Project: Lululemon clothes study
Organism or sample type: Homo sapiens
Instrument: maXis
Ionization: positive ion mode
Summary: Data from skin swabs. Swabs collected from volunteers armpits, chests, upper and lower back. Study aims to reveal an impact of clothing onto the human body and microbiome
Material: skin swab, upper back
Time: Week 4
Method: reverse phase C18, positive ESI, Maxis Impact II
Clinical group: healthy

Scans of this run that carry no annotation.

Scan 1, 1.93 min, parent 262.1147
113.058; 23 / 127.037; 24 / 127.079; 24 / 130.067; 27 / 132.081; 23 / 143.080; 27 /
159.092; 21 / 168.109; 24 / 172.059; 21 / 172.103; 35 / 173.053; 22 / 181.080; 21 /
188.035; 21 / 188.070; 100 / 195.046; 21 / 205.099; 23 / 216.059; 27 / 221.035; 25 /
236.972; 29 / 238.012; 23 / 239.033; 30 / 245.072; 33

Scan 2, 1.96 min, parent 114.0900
96.090; 13 / 114.091; 100

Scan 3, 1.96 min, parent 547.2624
93.032; 18 / 115.085; 17 / 156.076; 57 / 157.075; 18 / 165.089; 19 / 169.058; 19 /
202.083; 23 / 208.110; 18 / 216.132; 30 / 233.091; 22 / 293.162; 18 / 371.217; 18 /
373.041; 24 / 429.147; 18 / 441.709; 19 / 504.268; 18 / 529.018; 25 / 539.251; 28 /
541.958; 25 / 542.783; 23 / 545.459; 26 / 547.268; 100

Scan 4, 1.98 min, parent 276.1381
116.035; 44 / 116.074; 17 / 129.094; 17 / 144.065; 16 / 147.081; 20 / 159.065; 15 /
162.039; 76 / 163.045; 15 / 164.049; 16 / 183.092; 17 / 188.072; 40 / 190.080; 21 /
202.086; 35 / 205.097; 48 / 213.104; 16 / 216.056; 15 / 231.143; 20 / 239.061; 20 /
239.141; 20 / 248.080; 17 / 260.152; 17 / 276.141; 100

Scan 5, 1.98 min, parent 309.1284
93.086; 26 / 95.045; 26 / 95.089; 25 / 115.049; 21 / 120.069; 23 / 121.040; 25 /
139.047; 26 / 166.081; 22 / 179.062; 20 / 203.141; 22 / 235.029; 25 / 241.103; 27 /
248.176; 23 / 251.198; 26 / 257.116; 21 / 264.071; 23 / 266.187; 21 / 272.126; 23 /
273.202; 28 / 276.090; 22 / 307.146; 23 / 309.130; 100

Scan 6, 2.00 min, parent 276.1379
111.064; 16 / 111.084; 21 / 113.016; 15 / 116.021; 17 / 116.033; 29 / 130.085; 16 /
132.071; 18 / 137.063; 16 / 144.100; 18 / 159.090; 44 / 160.098; 16 / 162.040; 61 /
163.047; 20 / 188.070; 100 / 193.157; 22 / 200.082; 25 / 205.096; 84 / 206.056; 39 /
210.060; 16 / 225.056; 18 / 257.152; 30 / 276.135; 87

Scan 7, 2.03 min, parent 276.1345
98.058; 19 / 116.066; 20 / 117.040; 21 / 132.069; 21 / 133.048; 18 / 141.091; 17 /
147.030; 18 / 160.057; 20 / 161.079; 17 / 162.038; 55 / 163.043; 20 / 171.063; 20 /
184.071; 19 / 188.069; 100 / 205.098; 49 / 207.103; 24 / 230.145; 20 / 231.110; 18 /
247.087; 17 / 256.137; 22 / 267.147; 21 / 276.131; 40

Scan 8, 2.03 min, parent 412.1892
93.044; 6 / 115.082; 6 / 141.091; 6 / 144.101; 7 / 156.074; 11 / 167.081; 7 /
190.105; 7 / 201.072; 8 / 203.116; 6 / 212.064; 6 / 212.090; 9 / 213.104; 7 /
218.031; 7 / 221.079; 9 / 223.094; 100 / 224.062; 6 / 224.099; 25 / 225.102; 10 /
232.117; 7 / 347.222; 8 / 352.179; 7 / 362.725; 7

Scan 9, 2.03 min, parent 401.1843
87.104; 6 / 113.023; 6 / 159.075; 15 / 170.085; 7 / 183.096; 6 / 197.125; 9 /
199.095; 7 / 212.089; 100 / 214.094; 6 / 218.084; 6 / 223.095; 9 / 233.095; 6 /
257.075; 7 / 289.187; 6 / 322.658; 8 / 327.199; 12 / 381.171; 6 / 393.690; 6 /
396.219; 8 / 398.212; 7 / 399.233; 8 / 399.309; 6

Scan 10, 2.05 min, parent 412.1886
113.039; 9 / 158.110; 9 / 159.075; 8 / 173.103; 9 / 174.037; 9 / 190.103; 8 /
211.095; 9 / 212.089; 14 / 213.095; 8 / 221.079; 16 / 223.092; 100 / 224.095; 13 /
225.075; 20 / 229.116; 12 / 234.074; 8 / 235.121; 12 / 267.117; 9 / 287.155; 8 /
318.181; 8 / 335.150; 9 / 361.183; 8 / 393.049; 8

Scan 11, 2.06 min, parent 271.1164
86.096; 10 / 144.104; 9 / 162.048; 16 / 162.121; 7 / 168.104; 10 / 169.050; 8 /
169.069; 9 / 182.121; 7 / 186.093; 8 / 188.054; 7 / 195.116; 7 / 198.070; 9 /
211.089; 11 / 212.071; 19 / 225.208; 12 / 226.097; 9 / 228.098; 16 / 228.106; 14 /
230.191; 9 / 253.102; 8 / 254.091; 20 / 271.117; 100

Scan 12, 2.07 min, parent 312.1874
101.070; 17 / 110.074; 16 / 120.080; 11 / 153.092; 10 / 159.070; 11 / 173.090; 15 /
221.166; 21 / 224.053; 15 / 236.096; 22 / 238.037; 13 / 238.166; 13 / 239.178; 19 /
264.072; 11 / 265.917; 11 / 266.188; 37 / 267.192; 14 / 268.213; 18 / 292.191; 13 /
294.185; 14 / 298.155; 13 / 310.206; 17 / 312.189; 100

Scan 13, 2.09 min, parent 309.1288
106.049; 19 / 109.098; 22 / 130.092; 18 / 136.111; 16 / 139.033; 18 / 143.053; 22 /
179.078; 23 / 182.054; 24 / 204.159; 18 / 209.082; 15 / 218.084; 14 / 223.106; 17 /
227.125; 17 / 238.153; 15 / 245.227; 21 / 248.177; 20 / 266.041; 22 / 270.120; 17 /
273.080; 20 / 291.038; 20 / 293.285; 17 / 309.129; 100

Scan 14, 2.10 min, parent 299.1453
86.096; 17 / 110.069; 17 / 126.096; 13 / 133.091; 16 / 157.130; 13 / 181.091; 18 /
216.112; 13 / 220.130; 23 / 225.123; 21 / 247.101; 13 / 251.125; 14 / 256.178; 17 /
259.048; 13 / 267.117; 18 / 275.022; 14 / 280.168; 15 / 281.153; 14 / 282.282; 15 /
283.146; 14 / 283.180; 22 / 297.124; 19 / 299.146; 100

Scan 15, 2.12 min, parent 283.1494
83.047; 23 / 87.051; 17 / 89.059; 20 / 95.087; 25 / 116.070; 17 / 121.038; 18 /
139.040; 21 / 150.064; 18 / 152.088; 25 / 160.092; 21 / 177.111; 28 / 181.085; 17 /
183.068; 27 / 195.080; 19 / 195.124; 18 / 203.068; 18 / 203.093; 23 / 218.081; 44 /
223.097; 18 / 257.084; 19 / 265.142; 24 / 283.150; 100

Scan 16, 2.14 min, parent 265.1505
103.050; 18 / 111.085; 19 / 161.126; 16 / 166.087; 39 / 180.103; 18 / 203.108; 19 /
205.086; 19 / 205.126; 15 / 210.115; 25 / 219.029; 17 / 219.067; 15 / 219.123; 17 /
223.086; 15 / 228.077; 46 / 231.113; 16 / 238.040; 17 / 246.088; 28 / 247.024; 19 /
247.071; 18 / 247.093; 15 / 249.072; 19 / 265.153; 100

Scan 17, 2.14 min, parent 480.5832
129.101; 100 / 136.076; 63 / 140.106; 63 / 145.054; 58 / 156.076; 95 / 159.065; 63 /
189.085; 74 / 191.040; 75 / 223.097; 63 / 233.128; 60 / 246.117; 60 / 249.075; 74 /
252.143; 65 / 253.093; 60 / 268.013; 68 / 285.172; 61 / 353.166; 63 / 465.553; 58 /
473.264; 82 / 473.476; 63 / 474.923; 79 / 475.244; 63

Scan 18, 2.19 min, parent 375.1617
95.060; 17 / 109.144; 18 / 110.073; 37 / 111.022; 17 / 111.077; 16 / 116.040; 22 /
120.079; 40 / 125.071; 19 / 156.075; 52 / 182.086; 23 / 182.110; 19 / 183.103; 19 /
185.083; 38 / 192.101; 28 / 203.096; 19 / 209.137; 19 / 210.090; 18 / 240.050; 16 /
264.124; 16 / 277.083; 16 / 348.113; 16 / 375.165; 100

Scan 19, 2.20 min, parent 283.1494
109.067; 61 / 139.031; 66 / 158.995; 59 / 159.118; 84 / 167.065; 59 / 181.053; 57 /
182.126; 61 / 188.992; 80 / 197.080; 61 / 205.119; 57 / 225.098; 64 / 226.097; 68 /
229.041; 61 / 232.095; 57 / 242.181; 75 / 247.140; 64 / 249.148; 59 / 253.175; 64 /
261.075; 66 / 266.144; 68 / 267.155; 100 / 281.135; 59

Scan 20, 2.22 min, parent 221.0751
110.071; 21 / 121.988; 13 / 130.051; 18 / 133.966; 8 / 136.111; 12 / 137.067; 17 /
153.003; 11 / 156.070; 17 / 168.042; 31 / 169.048; 20 / 175.090; 14 / 176.074; 15 /
185.055; 14 / 195.063; 13 / 203.059; 11 / 203.133; 17 / 205.090; 10 / 207.186; 18 /
219.032; 18 / 221.078; 100

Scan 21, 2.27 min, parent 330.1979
86.101; 20 / 113.069; 22 / 136.993; 21 / 140.986; 22 / 149.058; 33 / 160.079; 20 /
167.064; 33 / 182.102; 30 / 197.085; 36 / 200.102; 49 / 215.144; 21 / 225.112; 21 /
226.091; 21 / 226.966; 22 / 236.077; 26 / 252.114; 19 / 261.026; 22 / 283.685; 21 /
297.148; 27 / 308.074; 19 / 315.152; 19 / 330.200; 100

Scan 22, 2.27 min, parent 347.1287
110.040; 4 / 119.061; 4 / 125.053; 4 / 136.083; 4 / 153.055; 18 / 154.059; 13 /
154.121; 5 / 170.058; 7 / 176.106; 5 / 181.082; 4 / 185.081; 100 / 186.083; 6 /
189.112; 4 / 227.095; 5 / 233.216; 4 / 240.075; 4 / 240.164; 4 / 268.070; 7 /
325.073; 4 / 329.168; 8 / 331.187; 7 / 340.674; 4

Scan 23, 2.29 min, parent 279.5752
102.054; 23 / 155.114; 27 / 159.085; 23 / 168.045; 26 / 169.086; 27 / 170.056; 25 /
185.079; 94 / 190.020; 23 / 202.050; 57 / 211.054; 27 / 215.048; 29 / 232.062; 28 /
244.060; 27 / 246.061; 26 / 250.094; 34 / 259.064; 70 / 261.135; 24 / 263.092; 89 /
268.073; 100 / 268.756; 32 / 269.075; 45 / 277.076; 34

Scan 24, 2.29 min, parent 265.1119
86.103; 19 / 121.088; 23 / 149.097; 21 / 159.123; 17 / 174.979; 17 / 175.066; 19 /
197.057; 16 / 209.085; 21 / 212.053; 20 / 219.011; 18 / 219.101; 23 / 220.106; 21 /
221.123; 16 / 223.053; 21 / 226.085; 16 / 228.149; 21 / 229.032; 19 / 230.113; 18 /
249.066; 19 / 252.994; 18 / 257.062; 16 / 265.115; 100

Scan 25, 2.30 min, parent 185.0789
107.013; 17 / 112.046; 14 / 123.077; 12 / 125.060; 14 / 125.111; 17 / 128.983; 15 /
129.103; 12 / 130.092; 22 / 139.038; 19 / 141.086; 15 / 145.952; 11 / 150.100; 9 /
153.033; 14 / 153.056; 37 / 154.060; 14 / 155.035; 16 / 160.965; 14 / 164.075; 7 /
168.114; 10 / 169.094; 18 / 181.085; 16 / 185.082; 100

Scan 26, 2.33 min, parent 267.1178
93.071; 19 / 97.023; 13 / 97.080; 20 / 116.027; 26 / 132.101; 16 / 136.074; 15 /
153.025; 15 / 156.078; 14 / 189.137; 16 / 196.113; 14 / 207.097; 13 / 208.130; 13 /
209.019; 19 / 209.120; 23 / 220.062; 13 / 221.091; 15 / 223.017; 18 / 241.048; 14 /
249.088; 13 / 249.130; 13 / 249.163; 13 / 267.121; 100

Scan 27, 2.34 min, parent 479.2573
132.104; 8 / 152.105; 7 / 173.098; 8 / 185.083; 9 / 195.077; 9 / 205.082; 8 /
207.040; 8 / 209.077; 8 / 227.091; 11 / 229.116; 8 / 247.083; 9 / 251.125; 100 /
252.125; 13 / 271.194; 8 / 278.118; 8 / 300.125; 8 / 379.077; 10 / 413.172; 8 /
448.942; 8 / 473.211; 10 / 476.249; 9 / 477.188; 9

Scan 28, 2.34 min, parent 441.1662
102.052; 49 / 110.072; 100 / 130.085; 64 / 139.052; 54 / 141.072; 52 / 159.088; 48 /
173.085; 51 / 178.128; 48 / 182.075; 59 / 185.081; 59 / 194.985; 49 / 203.141; 51 /
215.118; 57 / 223.091; 48 / 251.160; 52 / 258.094; 48 / 303.093; 64 / 333.097; 49 /
335.142; 54 / 347.189; 48 / 372.211; 56 / 385.029; 49

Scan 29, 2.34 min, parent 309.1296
111.054; 13 / 121.042; 13 / 136.076; 18 / 161.088; 13 / 175.166; 15 / 181.029; 16 /
183.133; 17 / 184.148; 16 / 186.112; 15 / 197.076; 18 / 208.087; 16 / 239.150; 13 /
246.120; 13 / 247.112; 15 / 249.110; 19 / 255.172; 14 / 257.167; 14 / 261.068; 17 /
292.157; 16 / 300.132; 13 / 307.117; 27 / 309.132; 100

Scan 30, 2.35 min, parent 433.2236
143.097; 19 / 157.069; 18 / 171.037; 18 / 175.071; 20 / 175.161; 20 / 185.052; 21 /
187.059; 20 / 187.108; 30 / 202.086; 26 / 203.065; 23 / 204.071; 20 / 204.136; 19 /
225.044; 24 / 231.168; 29 / 251.123; 24 / 274.138; 23 / 284.123; 100 / 285.201; 21 /
302.134; 62 / 303.140; 24 / 311.073; 21 / 433.229; 25

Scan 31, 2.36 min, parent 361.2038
84.079; 58 / 87.096; 60 / 115.049; 62 / 129.102; 100 / 131.075; 58 / 163.028; 67 /
175.071; 75 / 183.098; 60 / 186.023; 58 / 219.017; 58 / 229.121; 71 / 231.165; 93 /
243.139; 93 / 248.090; 58 / 249.075; 64 / 255.143; 58 / 281.079; 65 / 299.208; 58 /
317.215; 65 / 341.097; 58 / 359.138; 67 / 359.165; 60

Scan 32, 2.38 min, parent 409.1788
99.041; 5 / 120.082; 4 / 167.065; 6 / 168.068; 4 / 169.097; 4 / 182.046; 7 /
198.988; 5 / 207.121; 6 / 215.060; 4 / 225.119; 6 / 236.099; 5 / 262.112; 4 /
270.192; 4 / 277.167; 4 / 318.046; 5 / 322.136; 4 / 333.126; 4 / 348.999; 5 /
391.041; 5 / 392.143; 5 / 407.269; 9 / 409.184; 100

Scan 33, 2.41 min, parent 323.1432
86.098; 58 / 118.085; 65 / 121.038; 100 / 125.096; 67 / 139.055; 73 / 144.111; 65 /
159.058; 58 / 165.089; 56 / 195.058; 54 / 197.049; 52 / 203.062; 60 / 205.095; 58 /
205.116; 67 / 245.149; 56 / 248.140; 62 / 289.129; 62 / 302.084; 71 / 306.127; 67 /
307.148; 79 / 307.156; 98 / 311.115; 65 / 321.142; 90

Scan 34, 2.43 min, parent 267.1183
109.083; 24 / 123.081; 21 / 134.965; 24 / 148.043; 29 / 150.125; 26 / 161.124; 18 /
164.113; 19 / 165.091; 20 / 179.107; 20 / 183.095; 21 / 189.088; 22 / 207.074; 22 /
209.074; 19 / 209.111; 20 / 231.116; 25 / 231.158; 23 / 233.070; 17 / 234.117; 30 /
243.040; 17 / 248.086; 20 / 249.154; 22 / 267.121; 100

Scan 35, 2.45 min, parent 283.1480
95.060; 9 / 107.081; 8 / 116.072; 9 / 140.047; 9 / 152.039; 8 / 152.137; 9 /
162.056; 10 / 165.059; 9 / 180.082; 8 / 180.991; 8 / 189.099; 8 / 193.091; 9 /
223.145; 13 / 225.119; 8 / 243.121; 9 / 254.034; 8 / 265.100; 15 / 265.138; 15 /
266.149; 12 / 267.097; 10 / 281.076; 8 / 283.149; 100

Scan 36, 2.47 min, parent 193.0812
97.065; 29 / 117.089; 42 / 120.082; 62 / 128.083; 55 / 135.081; 35 / 136.046; 18 /
147.078; 35 / 151.088; 58 / 153.050; 100 / 158.962; 56 / 159.068; 49 / 163.046; 47 /
167.122; 18 / 174.977; 53 / 176.981; 82 / 177.090; 60 / 179.028; 44 / 181.088; 49

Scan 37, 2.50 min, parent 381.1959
109.102; 17 / 125.094; 18 / 136.077; 29 / 139.049; 28 / 143.111; 19 / 170.018; 16 /
179.115; 20 / 189.088; 16 / 191.084; 18 / 206.093; 17 / 207.072; 16 / 207.140; 39 /
219.120; 18 / 235.114; 19 / 238.052; 16 / 298.991; 17 / 313.678; 17 / 343.126; 19 /
361.140; 21 / 379.124; 17 / 379.158; 30 / 381.201; 100

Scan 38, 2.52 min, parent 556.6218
181.107; 45 / 200.138; 40 / 215.141; 45 / 217.047; 41 / 227.128; 43 / 281.134; 48 /
283.157; 100 / 284.156; 38 / 291.161; 42 / 299.147; 38 / 359.155; 69 / 369.132; 38 /
376.144; 38 / 380.230; 44 / 395.712; 38 / 456.242; 39 / 474.733; 41 / 496.805; 41 /
528.807; 40 / 550.643; 59 / 554.923; 42 / 556.626; 73

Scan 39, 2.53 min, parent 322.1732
86.096; 66 / 120.084; 84 / 121.041; 66 / 157.082; 75 / 165.132; 82 / 166.091; 80 /
177.061; 89 / 209.062; 75 / 219.070; 64 / 219.133; 64 / 251.129; 70 / 257.081; 77 /
260.098; 89 / 262.089; 80 / 265.048; 93 / 279.119; 73 / 281.086; 77 / 305.146; 68 /
309.102; 80 / 312.107; 100 / 314.705; 64 / 322.175; 66

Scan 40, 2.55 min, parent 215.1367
95.086; 16 / 102.047; 14 / 107.100; 12 / 139.106; 13 / 154.128; 16 / 155.107; 22 /
156.021; 21 / 158.070; 12 / 163.119; 10 / 168.135; 13 / 181.061; 13 / 196.138; 10 /
197.124; 10 / 215.136; 100

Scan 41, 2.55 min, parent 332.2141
93.101; 22 / 105.035; 19 / 106.047; 22 / 113.098; 21 / 149.063; 21 / 159.079; 54 /
173.127; 20 / 174.151; 18 / 176.103; 100 / 177.109; 19 / 195.030; 21 / 199.131; 20 /
199.149; 18 / 203.070; 19 / 221.076; 18 / 236.059; 18 / 237.092; 20 / 251.087; 19 /
278.125; 20 / 281.079; 19 / 295.139; 21 / 305.124; 18

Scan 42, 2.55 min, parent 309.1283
139.056; 21 / 145.095; 25 / 151.073; 21 / 171.058; 29 / 173.098; 31 / 178.122; 21 /
181.051; 29 / 181.074; 25 / 187.059; 24 / 206.153; 23 / 212.091; 21 / 236.074; 33 /
255.038; 29 / 265.200; 22 / 269.109; 33 / 284.132; 27 / 291.041; 26 / 291.089; 25 /
291.186; 23 / 292.167; 23 / 307.157; 40 / 309.130; 100

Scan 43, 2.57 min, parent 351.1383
107.048; 14 / 113.063; 16 / 139.052; 15 / 175.076; 17 / 182.080; 21 / 193.073; 18 /
196.110; 14 / 200.090; 16 / 205.110; 17 / 211.123; 18 / 215.144; 14 / 222.990; 15 /
250.085; 15 / 261.088; 16 / 290.186; 14 / 305.162; 16 / 305.200; 17 / 314.207; 14 /
316.125; 18 / 316.169; 16 / 349.171; 14 / 351.140; 100

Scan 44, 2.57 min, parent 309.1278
86.094; 30 / 97.025; 26 / 107.038; 26 / 117.094; 23 / 139.047; 23 / 144.091; 33 /
157.135; 34 / 165.091; 24 / 181.015; 22 / 181.053; 24 / 204.019; 22 / 221.058; 23 /
229.086; 32 / 233.131; 22 / 243.105; 21 / 257.049; 21 / 275.101; 23 / 275.124; 22 /
287.134; 25 / 290.159; 24 / 307.116; 31 / 309.131; 100

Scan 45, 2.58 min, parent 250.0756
79.072; 23 / 98.975; 21 / 107.051; 38 / 108.054; 22 / 115.036; 24 / 121.036; 17 /
133.048; 21 / 140.071; 19 / 140.984; 18 / 158.045; 22 / 184.056; 36 / 193.061; 18 /
194.041; 19 / 203.054; 22 / 219.014; 33 / 224.080; 18 / 224.101; 23 / 226.100; 19 /
228.093; 18 / 237.027; 19 / 241.079; 18 / 250.078; 100

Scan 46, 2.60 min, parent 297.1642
131.048; 21 / 149.057; 27 / 166.063; 29 / 166.083; 23 / 173.096; 18 / 185.087; 19 /
188.063; 25 / 189.066; 27 / 191.109; 21 / 199.083; 24 / 203.071; 20 / 218.125; 28 /
219.094; 23 / 225.890; 23 / 229.008; 32 / 250.089; 23 / 250.192; 21 / 278.125; 20 /
279.096; 20 / 279.795; 26 / 289.217; 19 / 297.165; 100

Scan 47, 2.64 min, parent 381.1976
86.096; 10 / 95.087; 8 / 113.063; 9 / 132.103; 10 / 148.065; 9 / 160.084; 11 /
179.067; 11 / 180.079; 10 / 180.132; 9 / 188.068; 9 / 191.089; 9 / 211.092; 10 /
217.088; 9 / 221.082; 8 / 230.052; 8 / 247.099; 9 / 259.103; 15 / 282.128; 9 /
298.055; 8 / 331.935; 10 / 338.215; 10 / 381.202; 100

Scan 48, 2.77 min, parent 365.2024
86.100; 13 / 119.089; 14 / 125.103; 11 / 143.104; 14 / 168.076; 12 / 171.079; 13 /
173.134; 18 / 176.106; 12 / 219.148; 14 / 240.072; 10 / 255.127; 10 / 267.097; 11 /
307.144; 11 / 329.132; 11 / 329.182; 22 / 330.189; 13 / 346.154; 16 / 347.193; 29 /
349.181; 13 / 363.143; 11 / 363.190; 11 / 365.206; 100

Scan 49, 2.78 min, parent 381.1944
97.100; 31 / 120.076; 31 / 125.097; 25 / 127.113; 25 / 139.047; 31 / 143.109; 28 /
173.073; 27 / 193.079; 27 / 215.142; 38 / 223.154; 29 / 247.149; 26 / 248.061; 26 /
258.136; 29 / 267.144; 36 / 287.043; 27 / 301.188; 29 / 345.182; 100 / 355.083; 34 /
363.189; 89 / 364.200; 35 / 370.177; 27 / 379.194; 43

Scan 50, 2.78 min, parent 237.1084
120.080; 32 / 121.091; 5 / 141.041; 4 / 159.090; 6 / 166.088; 12 / 173.053; 3 /
175.077; 4 / 176.034; 3 / 184.126; 4 / 185.065; 4 / 185.087; 7 / 189.092; 6 /
190.089; 5 / 192.101; 100 / 192.131; 6 / 193.104; 11 / 207.103; 3 / 219.103; 17 /
220.101; 9 / 221.115; 4 / 222.037; 4 / 237.110; 12

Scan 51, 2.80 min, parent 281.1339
97.033; 54 / 101.076; 56 / 105.069; 52 / 107.046; 50 / 120.077; 59 / 121.043; 52 /
139.035; 54 / 139.073; 56 / 165.087; 63 / 173.095; 52 / 179.107; 63 / 183.101; 100 /
184.107; 52 / 185.097; 70 / 193.077; 70 / 195.094; 63 / 196.035; 72 / 243.077; 52 /
247.132; 59 / 260.097; 81 / 263.136; 83 / 265.144; 96

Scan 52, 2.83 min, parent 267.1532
95.085; 27 / 107.094; 15 / 109.063; 21 / 113.058; 20 / 141.093; 19 / 148.082; 18 /
153.094; 19 / 165.063; 19 / 171.120; 18 / 175.074; 20 / 188.114; 30 / 192.101; 18 /
193.079; 16 / 205.056; 15 / 205.125; 18 / 209.074; 16 / 211.123; 16 / 235.139; 18 /
238.113; 16 / 240.032; 15 / 249.111; 23 / 267.154; 100

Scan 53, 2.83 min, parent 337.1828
100.068; 20 / 138.135; 16 / 143.114; 15 / 149.102; 17 / 156.136; 32 / 163.081; 19 /
176.045; 16 / 179.043; 15 / 199.146; 24 / 201.123; 15 / 242.035; 17 / 258.087; 32 /
259.117; 19 / 260.136; 15 / 277.155; 19 / 289.074; 15 / 289.166; 18 / 312.944; 22 /
317.165; 19 / 319.177; 24 / 320.167; 15 / 337.185; 100

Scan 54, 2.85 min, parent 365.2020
95.091; 41 / 105.071; 43 / 123.026; 41 / 125.098; 47 / 167.071; 68 / 184.072; 42 /
197.085; 55 / 207.111; 46 / 218.128; 70 / 235.086; 41 / 236.073; 49 / 236.146; 91 /
238.095; 43 / 240.073; 46 / 283.102; 41 / 289.145; 64 / 292.116; 45 / 309.162; 43 /
317.095; 45 / 346.184; 43 / 347.199; 100 / 348.192; 42

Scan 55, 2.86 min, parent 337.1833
122.050; 21 / 143.084; 22 / 164.057; 26 / 186.996; 25 / 211.146; 21 / 222.158; 20 /
236.065; 20 / 238.061; 21 / 241.141; 20 / 260.075; 22 / 266.073; 23 / 271.047; 24 /
271.079; 23 / 274.048; 23 / 275.081; 22 / 277.167; 21 / 304.022; 22 / 318.070; 23 /
319.126; 28 / 319.168; 32 / 324.047; 20 / 337.184; 100

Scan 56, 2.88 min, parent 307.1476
93.069; 100 / 107.048; 83 / 109.067; 86 / 111.072; 89 / 119.082; 83 / 123.009; 77 /
123.070; 86 / 132.069; 86 / 139.049; 89 / 153.102; 91 / 163.002; 97 / 178.085; 77 /
181.049; 91 / 182.038; 83 / 191.037; 97 / 204.142; 97 / 247.068; 80 / 265.073; 77 /
267.081; 100 / 289.095; 83 / 290.264; 83 / 297.028; 80

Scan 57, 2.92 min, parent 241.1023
101.072; 14 / 114.054; 13 / 120.080; 15 / 121.103; 13 / 134.973; 11 / 137.098; 13 /
149.104; 13 / 154.099; 12 / 155.109; 11 / 177.114; 17 / 181.048; 12 / 183.033; 16 /
194.044; 12 / 195.147; 11 / 199.061; 16 / 211.132; 13 / 217.132; 14 / 219.064; 15 /
221.053; 13 / 221.073; 12 / 225.116; 11 / 241.104; 100

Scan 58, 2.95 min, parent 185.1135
109.070; 21 / 134.049; 17 / 139.040; 13 / 139.075; 13 / 156.142; 13 / 160.192; 4 /
162.011; 17 / 163.117; 8 / 167.107; 16 / 168.996; 17 / 169.089; 13 / 185.114; 100

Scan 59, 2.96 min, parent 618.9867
156.080; 14 / 171.074; 20 / 187.107; 20 / 199.070; 21 / 205.123; 21 / 267.157; 23 /
287.161; 15 / 298.131; 15 / 318.098; 16 / 343.194; 16 / 384.208; 19 / 390.739; 16 /
418.748; 14 / 490.756; 16 / 517.469; 21 / 553.777; 15 / 554.311; 15 / 579.790; 15 /
583.931; 15 / 604.518; 16 / 617.349; 15 / 618.995; 100

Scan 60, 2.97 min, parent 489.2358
109.071; 17 / 149.092; 14 / 176.103; 24 / 192.059; 14 / 203.118; 13 / 213.037; 14 /
214.044; 13 / 238.131; 13 / 267.165; 13 / 270.119; 13 / 279.052; 15 / 285.099; 14 /
313.078; 16 / 337.680; 16 / 376.213; 14 / 393.164; 15 / 405.219; 15 / 452.255; 14 /
487.156; 14 / 487.331; 18 / 487.698; 18 / 489.242; 100
